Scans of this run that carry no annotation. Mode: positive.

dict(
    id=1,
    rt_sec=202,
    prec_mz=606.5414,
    msms=[(120.0238,293),(136.0123,881),(154.0526,524),(155.0104,288),(182.0338,199),(217.0335,245),(227.0001,264),(230.0082,1000),(281.0607,193),(342.0258,206),(344.0242,746),(365.0528,297),(583.0574,353),(584.0590,205)]
)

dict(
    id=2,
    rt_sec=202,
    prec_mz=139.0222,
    msms=[(108.0126,26),(109.0259,118),(113.0534,24),(120.0104,20),(120.9704,16),(121.0188,148),(122.0262,15),(123.0076,19),(139.0226,1000)]
)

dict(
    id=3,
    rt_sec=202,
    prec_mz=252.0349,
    msms=[(81.0321,87),(107.9989,128),(110.0201,188),(119.0309,118),(123.0359,753),(130.0042,1000),(131.0083,153),(135.0137,94),(147.0219,108),(172.0220,135),(181.0159,146),(210.0073,87),(211.0396,108),(252.0352,819)]
)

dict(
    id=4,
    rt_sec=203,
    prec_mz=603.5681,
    msms=[(120.0251,210),(136.0132,360),(154.0513,480),(182.0347,220),(217.0358,147),(226.9989,272),(230.0092,443),(281.0568,201),(342.0258,204),(344.0244,1000),(345.0289,168),(455.0569,168),(583.0593,521),(584.0610,217)]
)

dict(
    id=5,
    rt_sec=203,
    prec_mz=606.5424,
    msms=[(120.0249,373),(136.0127,620),(154.0523,890),(182.0350,293),(217.0352,322),(226.9997,335),(230.0089,904),(253.0756,185),(281.0568,325),(342.0261,236),(344.0253,1000),(365.0543,212),(455.0561,282),(583.0578,546)]
)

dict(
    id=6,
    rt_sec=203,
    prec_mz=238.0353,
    msms=[(79.0154,40),(93.0235,39),(126.0055,51),(133.0352,40),(136.0507,115),(137.0333,87),(148.0086,206),(150.0211,55),(162.0161,56),(166.9897,39),(178.0407,865),(179.0455,79),(197.0421,55),(238.0354,1000)]
)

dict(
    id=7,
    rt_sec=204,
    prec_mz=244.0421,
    msms=[(86.0555,300),(98.0129,261),(113.0071,1000),(114.0111,267),(120.0238,317),(136.0353,183),(154.0051,344),(156.0108,183),(164.9924,467),(181.0121,194),(189.9811,233),(197.0341,256),(217.0430,355),(218.9909,422)]
)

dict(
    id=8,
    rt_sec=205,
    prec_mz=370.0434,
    msms=[(86.0556,133),(132.0425,55),(159.9777,116),(177.9800,504),(183.0665,201),(187.9588,69),(205.9622,320),(211.0479,115),(229.0509,810),(230.0531,75),(273.0104,1000),(274.0149,180),(300.9934,906),(301.9933,124)]
)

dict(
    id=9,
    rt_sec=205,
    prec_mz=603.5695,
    msms=[(86.0566,184),(136.0158,170),(154.0517,401),(199.0177,226),(217.0346,184),(226.9998,348),(229.0482,298),(230.0087,576),(245.0172,198),(281.0592,174),(342.0275,333),(344.0293,1000),(455.0576,238),(583.0621,440)]
)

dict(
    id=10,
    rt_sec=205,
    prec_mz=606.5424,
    msms=[(86.0556,240),(136.0126,605),(154.0513,485),(155.0558,202),(217.0361,222),(226.9997,291),(229.0537,229),(230.0100,708),(281.0592,274),(342.0299,218),(344.0263,1000),(345.0293,275),(455.0544,206),(583.0605,615)]
)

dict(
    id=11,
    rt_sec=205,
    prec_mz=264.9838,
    msms=[(120.0086,118),(138.0303,65),(194.0074,71),(198.9876,71),(210.0182,91),(217.9814,60),(218.0631,71),(219.0636,69),(221.9610,100),(232.9520,67),(242.9787,74),(247.0237,67),(249.9209,67),(264.9843,1000)]
)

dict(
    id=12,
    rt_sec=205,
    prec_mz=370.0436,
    msms=[(86.0568,131),(159.9788,101),(177.9803,433),(183.0669,204),(187.9606,63),(205.9627,394),(206.9645,44),(211.0471,135),(229.0510,945),(230.0518,113),(273.0107,1000),(274.0139,161),(300.9937,901),(301.9968,120)]
)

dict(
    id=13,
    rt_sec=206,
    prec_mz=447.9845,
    msms=[(118.0115,153),(130.0047,99),(143.0052,97),(144.0144,213),(145.9921,362),(156.0082,92),(168.0014,141),(187.9854,1000),(188.9873,113),(307.0045,100),(316.9706,187),(318.9994,171),(420.0053,212),(447.9837,573)]
)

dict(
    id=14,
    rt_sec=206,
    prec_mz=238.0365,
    msms=[(80.0111,42),(81.0197,35),(109.0136,75),(119.0245,44),(121.0362,39),(133.9971,35),(136.0497,200),(138.0488,40),(148.0098,44),(157.9624,43),(166.9058,36),(178.0413,1000),(179.0451,138),(238.0356,984)]
)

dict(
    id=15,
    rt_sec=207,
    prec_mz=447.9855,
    msms=[(118.0140,77),(144.0147,87),(145.9924,125),(156.0069,94),(168.0022,77),(169.0014,116),(170.0017,80),(187.9864,1000),(188.9882,74),(207.0566,71),(316.9693,109),(319.0027,172),(419.9966,125),(447.9870,364)]
)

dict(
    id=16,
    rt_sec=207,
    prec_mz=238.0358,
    msms=[(85.0447,93),(95.0042,90),(121.0326,81),(136.0440,161),(148.0179,90),(148.9424,84),(149.0142,112),(161.9716,90),(178.0405,395),(178.9922,84),(182.0146,106),(198.8557,81),(208.0061,143),(238.0366,1000)]
)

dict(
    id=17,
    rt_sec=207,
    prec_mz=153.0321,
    msms=[(81.0336,83),(84.0203,158),(110.9419,97),(115.9530,79),(118.9896,137),(122.0359,58),(123.0349,579),(124.0336,115),(135.0281,356),(136.0278,76),(153.0320,1000)]
)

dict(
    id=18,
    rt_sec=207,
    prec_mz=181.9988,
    msms=[(85.0368,717),(86.0240,609),(94.0245,739),(106.8933,522),(111.0112,544),(120.0144,739),(127.0604,1000),(136.0325,544),(138.0046,544),(145.0114,587),(150.0071,522),(153.0721,848),(154.0708,544),(163.0503,696)]
)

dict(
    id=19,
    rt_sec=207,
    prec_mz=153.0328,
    msms=[(107.0075,80),(109.0058,45),(109.9663,72),(121.0228,57),(123.0360,300),(124.0395,60),(135.0308,113),(153.0316,1000)]
)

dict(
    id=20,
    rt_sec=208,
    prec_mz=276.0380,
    msms=[(86.9886,112),(102.0085,139),(104.0042,344),(120.0287,101),(132.9709,320),(148.9935,63),(149.9895,1000),(150.9916,85),(182.0714,81),(205.9882,78),(228.0525,270),(229.0357,107),(274.1513,615),(276.0362,76)]
)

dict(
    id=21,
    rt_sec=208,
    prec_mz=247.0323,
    msms=[(81.0321,68),(127.9962,45),(129.0717,49),(132.0089,86),(133.0152,151),(137.0097,69),(144.0034,69),(145.0084,223),(159.0173,212),(160.0225,86),(186.0623,57),(201.0489,404),(202.0530,105),(247.0320,1000)]
)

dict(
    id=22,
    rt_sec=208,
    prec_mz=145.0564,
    msms=[(83.0483,35),(89.0197,784),(91.0119,33),(97.0164,33),(101.0097,29),(103.0277,186),(107.0247,41),(108.9467,26),(117.0342,42),(118.0076,56),(121.0294,85),(122.0331,26),(141.9919,31),(145.0553,1000)]
)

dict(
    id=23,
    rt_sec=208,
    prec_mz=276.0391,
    msms=[(102.0290,134),(127.0544,248),(128.0570,130),(136.0079,185),(146.9309,134),(149.9892,853),(160.9982,185),(169.0271,118),(171.9934,134),(182.0704,349),(228.0533,311),(229.0448,189),(238.0083,168),(274.1538,1000)]
)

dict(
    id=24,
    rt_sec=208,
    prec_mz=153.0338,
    msms=[(81.0193,59),(97.9455,114),(107.0104,85),(108.0254,52),(110.0112,62),(110.0355,42),(115.9445,73),(122.0332,52),(123.0360,124),(125.0473,46),(133.0006,78),(135.0279,319),(140.9628,50),(153.0317,1000)]
)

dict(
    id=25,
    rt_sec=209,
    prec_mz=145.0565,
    msms=[(83.0113,23),(83.0476,46),(87.0021,35),(89.0185,436),(90.0225,30),(97.0197,31),(98.9963,22),(101.0159,46),(103.0278,186),(103.9715,18),(109.0509,43),(117.0398,25),(125.0392,34),(145.0566,1000)]
)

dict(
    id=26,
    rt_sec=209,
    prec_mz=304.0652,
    msms=[(109.0277,34),(148.0187,31),(176.0020,46),(203.9852,60),(204.9931,61),(208.0522,98),(220.0447,42),(231.9941,32),(236.9935,35),(248.0280,151),(249.0262,33),(261.0302,100),(276.0789,29),(304.0653,1000)]
)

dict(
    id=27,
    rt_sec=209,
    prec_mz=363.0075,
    msms=[(86.0559,34),(93.0263,40),(93.9861,80),(103.0123,34),(119.9915,53),(130.9868,53),(148.0092,1000),(149.0110,45),(218.9909,37),(236.9924,55),(241.9726,592),(242.9760,80),(266.0171,108),(363.0060,980)]
)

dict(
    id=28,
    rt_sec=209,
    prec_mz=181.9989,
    msms=[(83.0119,193),(84.0049,193),(95.0425,293),(111.0418,233),(112.0212,233),(112.0670,193),(124.9675,247),(137.0690,200),(137.9987,287),(139.0262,213),(153.0684,780),(153.9674,187),(156.0700,340),(182.0025,1000)]
)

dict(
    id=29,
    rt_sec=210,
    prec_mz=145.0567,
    msms=[(80.9957,44),(83.0121,110),(83.0470,42),(89.0164,493),(103.0286,228),(107.0198,100),(109.0574,45),(121.9131,40),(125.0344,53),(126.0109,60),(127.0612,48),(131.9836,44),(133.9489,44),(145.0565,1000)]
)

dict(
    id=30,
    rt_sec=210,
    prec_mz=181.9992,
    msms=[(110.9282,95),(121.0149,95),(123.0348,149),(124.0538,117),(137.0702,199),(138.0207,142),(138.0654,95),(140.8984,95),(146.9864,114),(153.0769,168),(155.0496,123),(155.9939,146),(160.9863,101),(181.9986,1000)]
)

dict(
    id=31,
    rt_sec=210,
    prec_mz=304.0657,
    msms=[(121.0159,112),(176.0033,128),(190.0105,112),(203.9860,185),(230.9871,374),(231.9953,583),(233.0003,223),(244.9990,150),(248.0262,305),(257.0445,200),(259.0051,225),(260.0113,189),(261.0354,159),(304.0671,1000)]
)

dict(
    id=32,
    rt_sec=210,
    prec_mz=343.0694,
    msms=[(86.0556,460),(116.0162,104),(118.0311,325),(132.0430,284),(156.0127,150),(198.0557,89),(212.0506,98),(221.9637,117),(239.9665,267),(240.1250,1000),(241.1313,173),(267.9486,185),(335.0022,482),(336.0026,89)]
)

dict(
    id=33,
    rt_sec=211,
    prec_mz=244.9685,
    msms=[(83.0168,29),(108.9834,29),(118.0313,168),(120.0258,224),(121.0279,27),(127.0509,28),(154.0062,32),(162.9838,30),(165.0045,29),(198.0929,32),(217.9802,37),(224.0219,34),(228.0175,26),(244.9691,1000)]
)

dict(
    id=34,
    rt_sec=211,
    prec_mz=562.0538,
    msms=[(101.0232,255),(118.0326,319),(120.0269,550),(199.0200,479),(217.0399,716),(227.0003,525),(229.0134,504),(245.0053,585),(256.9940,463),(295.0357,335),(342.0316,255),(344.0278,1000),(455.0668,326),(486.0546,498)]
)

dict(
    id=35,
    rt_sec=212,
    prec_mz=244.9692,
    msms=[(86.0577,40),(98.0157,29),(102.9476,21),(118.0331,33),(120.0268,121),(121.0271,28),(127.0522,19),(154.0037,19),(174.8910,20),(203.9615,22),(209.9880,25),(217.9838,19),(224.0093,19),(244.9693,1000)]
)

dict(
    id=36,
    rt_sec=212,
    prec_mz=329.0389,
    msms=[(80.0135,19),(93.9850,62),(120.0225,15),(125.9810,26),(139.0270,16),(144.0184,33),(148.0088,1000),(149.0140,89),(208.0037,760),(209.0048,82),(211.0225,16),(219.9890,14),(245.0252,15),(329.0392,891)]
)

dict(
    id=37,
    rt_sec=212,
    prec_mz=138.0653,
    msms=[(81.0265,116),(82.0291,522),(84.0384,112),(94.0227,94),(95.0430,275),(96.0378,210),(107.9638,120),(108.0190,185),(109.0305,127),(110.0459,297),(121.0183,728),(121.0432,145),(122.0213,87),(138.0650,1000)]
)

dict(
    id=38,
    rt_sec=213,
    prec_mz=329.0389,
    msms=[(86.0552,64),(99.0712,40),(125.0390,37),(130.0078,43),(148.0091,1000),(171.0763,60),(195.9871,52),(208.0018,586),(226.9863,57),(244.0150,44),(256.0123,40),(271.0096,50),(282.0226,39),(329.0393,639)]
)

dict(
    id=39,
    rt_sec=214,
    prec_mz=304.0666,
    msms=[(137.0071,91),(145.0131,59),(162.0270,61),(171.0131,69),(189.0130,61),(190.0174,69),(199.0258,69),(217.9943,135),(233.0055,74),(248.0296,304),(262.0379,70),(276.1072,67),(302.0391,69),(304.0653,1000)]
)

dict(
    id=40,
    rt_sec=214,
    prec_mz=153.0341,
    msms=[(80.0129,44),(96.0061,45),(96.0384,45),(104.9866,36),(109.0313,48),(123.0358,279),(125.9904,53),(128.9654,44),(130.9862,48),(135.0331,318),(140.9891,52),(148.9729,45),(150.9736,53),(153.0337,1000)]
)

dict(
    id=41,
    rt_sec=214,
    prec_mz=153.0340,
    msms=[(83.0121,43),(94.0239,31),(95.0071,30),(103.0014,36),(107.0116,20),(110.0095,59),(120.0175,43),(123.0359,280),(124.0531,28),(133.9463,28),(135.0296,233),(138.0028,43),(153.0340,1000)]
)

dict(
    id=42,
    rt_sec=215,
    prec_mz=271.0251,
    msms=[(95.0113,93),(126.9806,188),(137.0066,96),(139.9969,109),(147.0400,134),(153.9959,96),(158.9483,1000),(159.9498,214),(183.9998,169),(211.0435,201),(214.9849,294),(215.9833,112),(254.1050,125),(255.0126,96)]
)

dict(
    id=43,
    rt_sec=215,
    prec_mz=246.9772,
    msms=[(104.9998,69),(106.0346,74),(164.9950,132),(193.9897,71),(201.0441,65),(201.9767,69),(204.9927,76),(218.9911,147),(219.0163,117),(219.9768,58),(223.0887,65),(228.9728,132),(229.9711,95),(246.9770,1000)]
)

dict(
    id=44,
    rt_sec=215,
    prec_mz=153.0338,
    msms=[(95.0151,24),(105.0214,27),(109.9821,29),(119.0190,19),(121.0169,19),(123.0367,203),(124.0085,16),(128.9634,25),(135.0299,137),(138.0088,26),(142.0057,23),(146.9625,26),(149.9130,20),(153.0342,1000)]
)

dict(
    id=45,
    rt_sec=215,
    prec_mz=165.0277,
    msms=[(84.9207,268),(96.9869,298),(98.9735,173),(102.9243,190),(109.0324,137),(120.0283,369),(122.0279,619),(123.0339,333),(135.0348,155),(139.0610,232),(139.9784,137),(143.0069,143),(147.9937,226),(165.0297,1000)]
)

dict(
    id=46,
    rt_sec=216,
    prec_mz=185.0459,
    msms=[(86.0549,316),(97.0212,211),(112.0593,147),(123.0333,183),(128.0494,147),(142.9939,147),(145.0574,197),(154.8917,179),(157.0761,142),(160.9965,519),(166.0147,133),(167.9931,133),(173.0078,170),(185.0456,1000)]
)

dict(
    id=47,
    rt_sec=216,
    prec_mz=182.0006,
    msms=[(86.0481,123),(98.9381,171),(100.8998,113),(111.0413,102),(129.9601,119),(138.0240,116),(153.0440,119),(153.0693,403),(155.0488,471),(156.0672,133),(162.0649,106),(164.0050,126),(166.0278,102),(182.0010,1000)]
)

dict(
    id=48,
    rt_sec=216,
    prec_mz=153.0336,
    msms=[(98.0049,73),(98.9394,61),(107.0119,56),(111.0018,73),(119.0087,78),(120.0146,123),(123.0377,486),(124.0409,115),(128.9646,109),(133.9147,56),(135.0309,126),(138.9558,59),(151.0572,56),(153.0362,1000)]
)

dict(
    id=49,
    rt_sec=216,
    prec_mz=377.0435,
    msms=[(118.0318,68),(120.0261,950),(148.0097,520),(166.0123,1000),(173.9888,135),(183.0639,67),(184.0513,262),(191.9913,192),(201.9711,78),(219.9750,197),(229.0531,526),(255.9831,185),(287.0234,489),(315.0068,283)]
)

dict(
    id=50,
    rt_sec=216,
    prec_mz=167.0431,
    msms=[(84.9220,472),(102.9214,94),(103.0036,120),(104.0123,109),(120.0249,94),(122.9717,112),(124.0136,135),(124.0272,135),(139.0595,157),(141.0421,112),(143.9338,214),(149.0421,183),(153.9892,127),(167.0431,1000)]
)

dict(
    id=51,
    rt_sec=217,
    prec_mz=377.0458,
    msms=[(102.0100,170),(118.0318,192),(120.0262,889),(121.0299,177),(148.0096,1000),(162.0218,378),(166.0134,684),(191.9916,201),(219.9763,276),(229.0546,489),(241.9774,458),(287.0190,561),(315.0058,217),(377.0498,715)]
)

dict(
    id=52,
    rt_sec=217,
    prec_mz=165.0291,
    msms=[(84.9217,147),(84.9527,113),(97.0330,96),(97.9480,108),(105.0061,82),(120.0254,68),(122.0237,99),(130.9828,122),(135.0209,74),(139.0598,68),(149.0081,68),(150.0516,88),(151.9824,76),(165.0292,1000)]
)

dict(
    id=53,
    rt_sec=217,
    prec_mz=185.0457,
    msms=[(78.9861,166),(85.9860,105),(86.0564,162),(111.8965,100),(114.0229,100),(117.9252,96),(118.8846,114),(130.0092,223),(139.9253,114),(153.9456,109),(154.0004,105),(168.9824,140),(181.8622,105),(185.0463,1000)]
)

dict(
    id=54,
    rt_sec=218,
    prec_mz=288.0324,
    msms=[(86.0562,201),(91.0076,91),(110.0220,271),(116.0174,218),(128.0065,88),(129.0109,66),(131.0284,115),(156.9962,98),(158.0264,71),(172.0344,102),(178.0541,91),(242.0467,1000),(243.0487,69),(251.0457,98)]
)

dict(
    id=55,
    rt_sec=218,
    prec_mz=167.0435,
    msms=[(84.9200,392),(102.9246,204),(122.0245,93),(124.0322,83),(126.0151,89),(131.0145,86),(139.0237,96),(139.0600,241),(140.0669,83),(142.9068,93),(143.9311,176),(144.9923,93),(148.9864,80),(167.0442,1000)]
)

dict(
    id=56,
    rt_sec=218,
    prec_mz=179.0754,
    msms=[(97.0357,103),(117.0070,71),(121.0195,54),(122.0287,136),(123.0364,264),(136.0011,71),(136.0324,62),(144.9942,84),(148.9944,60),(153.9982,136),(156.0051,60),(159.0265,57),(166.9816,65),(179.0779,1000)]
)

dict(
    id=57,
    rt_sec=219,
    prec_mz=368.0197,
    msms=[(86.0555,112),(125.0528,91),(138.0277,80),(166.0176,125),(184.0146,373),(195.0241,133),(223.0061,121),(229.0573,170),(241.0061,94),(250.9918,1000),(252.0010,94),(273.0168,231),(300.9934,74),(366.0800,99)]
)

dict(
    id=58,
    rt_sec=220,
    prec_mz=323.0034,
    msms=[(84.0053,42),(91.0116,37),(129.0144,32),(131.0259,55),(137.9896,35),(139.0499,26),(149.0609,35),(190.8778,48),(248.0307,40),(276.0160,278),(276.0850,30),(277.0208,35),(280.9828,27),(323.0055,1000)]
)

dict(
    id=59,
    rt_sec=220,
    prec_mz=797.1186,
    msms=[(121.0477,133),(140.9558,404),(158.9565,99),(162.9878,214),(176.9605,166),(203.0891,229),(229.0968,102),(405.1705,118),(423.1752,745),(424.1812,247),(441.1802,1000),(442.1821,300),(599.1306,240),(600.1309,109)]
)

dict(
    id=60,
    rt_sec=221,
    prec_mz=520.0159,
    msms=[(86.0591,68),(136.0136,129),(137.0193,40),(171.9578,35),(188.9780,39),(198.9484,35),(229.0516,46),(249.0491,125),(297.9738,38),(393.0119,39),(463.4972,308),(464.0108,110),(464.5002,60),(520.0173,1000)]
)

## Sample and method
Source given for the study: Escherichia coli
MS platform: maXis 4G
Preparation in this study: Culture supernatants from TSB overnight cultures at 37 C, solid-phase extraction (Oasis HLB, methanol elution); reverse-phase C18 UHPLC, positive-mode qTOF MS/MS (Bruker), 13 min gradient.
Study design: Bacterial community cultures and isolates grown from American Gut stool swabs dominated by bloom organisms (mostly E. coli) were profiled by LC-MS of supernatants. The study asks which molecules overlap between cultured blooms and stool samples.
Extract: solid-phase extraction, methanol eluate
Medium: tryptic soy broth
Material: culture supernatant
Project: AMG Bloom Attack
